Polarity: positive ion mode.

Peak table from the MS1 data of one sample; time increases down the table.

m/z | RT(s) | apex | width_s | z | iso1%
462.969 | 89 | 3.0e1 | 6 | - | -
228.046 | 89 | 2.0e1 | 4 | - | -
244.991 | 89 | 1.7e1 | 3 | - | -
143.033 | 90 | 3.3e1 | 8 | - | -
113.021 | 90 | 4.9e1 | 5 | - | -
141.016 | 91 | 4.5e1 | 6 | - | -
125.022 | 91 | 3.9e1 | 6 | - | -
307.071 | 91 | 3.2e1 | 5 | - | -
291.964 | 91 | 1.9e1 | 4 | - | -
128.948 | 91 | 1.6e1 | 4 | - | -
227.013 | 91 | 4.4e1 | 7 | - | -
222.054 | 91 | 3.2e1 | 5 | - | -
147.026 | 91 | 2.2e1 | 6 | - | -
391.978 | 92 | 1.7e1 | 6 | - | -
454.976 | 92 | 1.1e1 | 5 | - | -
409.022 | 92 | 2.8e1 | 3 | - | -
111.007 | 93 | 4.9e1 | 8 | - | -
175.019 | 93 | 3.4e1 | 4 | - | -
405.977 | 93 | 2.6e1 | 3 | - | -
407.017 | 93 | 1.7e1 | 4 | - | -
230.990 | 93 | 5.1e1 | 3 | - | -
440.979 | 93 | 4.2e1 | 4 | - | -
215.013 | 93 | 3.5e1 | 7 | - | -
287.975 | 94 | 2.6e1 | 3 | - | -
589.067 | 94 | 2.2e1 | 11 | - | -
291.953 | 94 | 1.9e1 | 4 | - | -
435.980 | 94 | 1.6e1 | 4 | - | -
683.908 | 94 | 1.2e1 | 3 | - | -
223.062 | 94 | 1.1e1 | 6 | - | -
157.009 | 94 | 4.3e1 | 7 | - | -
147.023 | 94 | 1.9e1 | 6 | - | -
175.026 | 95 | 1.7e1 | 4 | - | -
143.951 | 95 | 1.4e1 | 8 | - | -
248.025 | 95 | 1.3e1 | 4 | - | -
141.955 | 96 | 5.6e1 | 5 | - | -
613.157 | 96 | 1.5e1 | 5 | - | -
158.960 | 96 | 2.7e1 | 5 | - | -
322.078 | 97 | 1.3e1 | 8 | - | -
130.964 | 97 | 1.8e1 | 7 | - | -
114.966 | 98 | 1.4e1 | 7 | - | -
